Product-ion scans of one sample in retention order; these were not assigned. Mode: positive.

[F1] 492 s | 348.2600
**>33%** 348.264
**8-33%** 264.134, 292.202, 306.181
**<8%** 136.062, 163.111, 209.128, 222.123, 330.209, 330.277

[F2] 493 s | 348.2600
**>33%** 264.279, 306.276, 330.371
**8-33%** 163.157, 265.291
**<8%** 288.360, 293.031, 307.034, 315.349, 316.390, 320.373

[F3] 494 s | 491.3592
**>33%** 376.412
**8-33%** 116.145, 433.461
**<8%** 377.109, 483.054

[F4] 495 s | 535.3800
**>33%** 142.123, 160.133
**8-33%** 376.259

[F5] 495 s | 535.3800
**>33%** 376.380, 517.531
**8-33%** 160.137
**<8%** 142.104

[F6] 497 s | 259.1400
**>33%** 137.177, 185.165, 201.236, 241.297
**8-33%** 149.099, 175.034, 187.220, 202.074, 213.244, 223.217, 227.211, 240.247, 242.282
**<8%** 135.152, 165.172, 204.124

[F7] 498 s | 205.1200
**>33%** 177.194, 187.148
**8-33%** 123.101, 159.201, 161.191, 187.881
**<8%** 107.143, 147.025, 177.927, 203.254

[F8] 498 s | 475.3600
**>33%** 100.112, 376.260
**8-33%** 475.362

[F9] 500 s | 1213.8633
**>33%** 271.827, 532.408, 711.608, 734.629, 827.718, 873.874, 947.939, 948.716, 956.288, 975.980, 1009.987, 1018.717, 1064.323, 1094.800, 1136.226, 1148.972, 1155.862, 1192.304, 1209.599
**8-33%** 365.808, 432.024, 515.345, 626.680, 698.627, 801.360, 808.534, 852.085, 931.459, 941.844, 950.455, 959.059, 981.071, 998.094, 1029.807, 1051.111, 1126.994

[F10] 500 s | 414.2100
**>33%** 397.438
**8-33%** 255.310, 311.192, 312.338, 325.275, 327.251, 340.330, 353.360, 378.418, 379.401
**<8%** 181.180, 183.209, 269.297, 295.331, 296.372, 297.349, 316.380, 355.699, 357.431, 358.361, 366.671

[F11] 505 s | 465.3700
**>33%** 376.463, 377.430, 378.437
**8-33%** 447.320
**<8%** 352.409, 405.442, 420.459, 433.324

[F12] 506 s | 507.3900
**>33%** 395.428
**8-33%** 132.167, 376.421, 396.095, 489.466

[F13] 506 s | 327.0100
**>33%** 251.070
**8-33%** 175.017
**<8%** 309.308

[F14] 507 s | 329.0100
**>33%** 251.103, 253.158
**8-33%** 175.124
**<8%** 177.029, 251.747

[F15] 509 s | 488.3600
**>33%** 113.107, 376.383
**8-33%** 470.366
**<8%** 471.389

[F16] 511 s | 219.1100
**>33%** 135.124, 149.132, 177.230
**8-33%** 119.140, 121.098, 134.125, 136.145, 161.927, 190.241, 209.138
**<8%** 165.106, 202.159

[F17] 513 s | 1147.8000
**>33%** 530.654, 1002.311, 1132.084
**8-33%** 332.694, 342.176, 349.669, 391.862, 477.795, 489.497, 507.153, 520.449, 558.456, 584.175, 587.489, 604.334, 625.994, 644.412, 646.833, 682.697, 738.607, 749.582, 751.933, 834.855, 842.965, 864.020, 912.515, 923.643, 942.099, 978.416, 979.161, 997.278, 1006.528, 1038.701, 1042.690, 1073.780, 1139.003

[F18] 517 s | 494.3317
**>33%** 119.081
**8-33%** 118.123
**<8%** 209.117, 307.267, 381.246

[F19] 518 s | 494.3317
**>33%** 477.462
**8-33%** 119.138, 376.451, 381.460, 476.553
**<8%** 209.244, 377.368, 434.349, 439.428

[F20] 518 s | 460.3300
**>33%** 415.363
**8-33%** 376.430, 402.473, 442.471, 443.541
**<8%** 295.276, 383.404, 397.489

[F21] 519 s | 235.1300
**>33%** 217.215
**8-33%** 179.191, 189.213, 217.877
**<8%** 149.145

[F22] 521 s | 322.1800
**>33%** 304.377
**8-33%** 238.291, 262.286
**<8%** 123.125, 219.242, 220.097, 235.071, 244.940, 246.200, 259.305, 305.317

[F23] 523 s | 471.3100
**>33%** 102.103, 184.196, 424.429, 453.433
**8-33%** 123.059, 302.296, 385.218, 411.446, 413.389, 425.349, 426.452, 439.280, 452.414, 454.422
**<8%** 265.273, 295.223, 351.357, 355.314, 383.422, 395.392, 397.361, 407.389, 408.439, 412.425, 435.398

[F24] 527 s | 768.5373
**>33%** 212.134, 393.463, 472.188, 517.104, 582.624, 585.614, 611.860, 620.381, 630.982, 679.690, 691.667, 692.863, 708.854, 710.594, 736.655, 750.690, 751.937
**8-33%** 177.225, 242.892, 248.110, 334.893, 383.771, 530.393, 545.927, 596.922, 599.435, 604.776, 648.019, 666.703, 677.760, 683.602, 693.957, 705.209, 712.123, 713.774, 732.799

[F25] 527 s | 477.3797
**>33%** 102.132, 376.374, 377.387
**8-33%** 209.164, 432.403, 459.461
**<8%** 364.435, 390.478, 419.496, 460.456

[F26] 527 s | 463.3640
**>33%** 376.427, 377.412
**8-33%** 446.517
**<8%** 432.435

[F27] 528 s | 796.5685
**>33%** 421.406, 778.725
**8-33%** 322.388, 336.329, 374.383, 460.462, 485.279, 495.353, 513.547, 526.654, 528.532, 546.801, 548.519, 578.612, 602.611, 605.642, 620.558, 624.071, 626.601, 676.603, 680.533, 684.904, 698.910, 705.831, 710.895, 719.627, 722.633, 723.508, 733.583, 738.625, 740.470, 744.130, 759.738, 760.602, 761.500, 779.681

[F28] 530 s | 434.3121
**>33%** 334.970, 376.459, 389.276, 417.469
**8-33%** 360.357, 377.320, 385.092, 406.461, 415.865
**<8%** 139.058, 306.293, 322.113, 333.322, 375.732, 398.743

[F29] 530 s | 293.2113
**>33%** 275.325
**8-33%** 209.251, 257.260
**<8%** 193.125, 236.272, 237.301

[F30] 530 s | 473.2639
**>33%** 374.418, 417.473, 455.438
**8-33%** 253.284, 309.238, 341.366, 355.431, 370.352, 389.367, 399.371, 409.471, 410.409, 411.468, 413.431, 415.428, 425.482, 426.462, 427.380, 428.361, 441.422, 454.448, 456.512
**<8%** 283.309, 323.306, 329.392, 334.375, 344.717, 351.364, 361.339, 391.343, 395.397, 397.463, 400.386, 414.497, 438.504, 440.426

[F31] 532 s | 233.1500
**>33%** 135.145, 215.237
**8-33%** 149.137, 191.237, 205.213, 215.855
**<8%** 173.206, 175.161

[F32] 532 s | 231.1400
**>33%** 175.203, 189.170, 203.184, 213.204
**8-33%** 118.975, 133.152, 135.125, 199.233
**<8%** 150.169, 185.180, 190.087, 203.837, 214.243

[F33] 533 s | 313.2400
**>33%** 295.334
**8-33%** 171.101, 191.188, 225.270, 267.281, 283.344
**<8%** 139.958, 143.132, 151.158, 155.189, 240.246, 271.320, 281.222

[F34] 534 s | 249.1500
**>33%** 127.106, 231.242
**8-33%** 135.143, 149.088, 189.188, 191.198, 203.242, 221.219
**<8%** 109.082, 151.170, 179.119, 193.153, 207.135

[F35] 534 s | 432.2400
**>33%** 267.168, 369.365, 374.387, 387.309, 414.394, 415.355
**8-33%** 216.171, 217.235, 251.252, 319.337, 321.165, 323.070, 351.359, 358.392, 372.438, 376.441, 385.370, 386.435, 397.408, 400.295
**<8%** 169.196, 184.153, 193.189, 239.249, 271.251, 300.285, 305.181, 316.245, 342.204, 348.373, 373.743, 390.388, 396.444

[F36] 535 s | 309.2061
**>33%** 195.159, 291.325
**8-33%** 195.842, 207.228, 237.208
**<8%** 137.121, 140.181, 235.196, 271.817, 277.291, 281.337

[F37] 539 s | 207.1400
**>33%** 189.190
**8-33%** 123.053, 135.115, 137.176, 149.170, 151.130, 179.161
**<8%** 147.175, 190.089

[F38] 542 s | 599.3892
**>33%** 216.244, 298.352, 302.317, 416.369, 467.553
**8-33%** 538.643, 581.636
**<8%** 138.151, 159.132, 184.224, 217.024, 424.511, 468.460, 523.513, 525.575, 539.585, 541.576, 567.522

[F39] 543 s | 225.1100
**>33%** 207.253
**8-33%** 151.149, 165.197, 167.202, 169.190, 179.217, 197.212, 208.214

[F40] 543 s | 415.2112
**>33%** 119.132
**8-33%** 120.137, 127.078, 295.182, 296.232, 353.388, 371.332, 398.470
**<8%** 133.065, 277.230, 332.343, 397.385, 399.395

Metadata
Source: Homo sapiens
Instrument: LTQ Orbitrap Velos
Sample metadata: material: primary human airway epithelial cells; treatment: icMERS-CoV infection; time: 36 h; method: lipidomics LC-MS/MS positive mode, HSS T3 column, LTQ Orbitrap Velos
Dataset: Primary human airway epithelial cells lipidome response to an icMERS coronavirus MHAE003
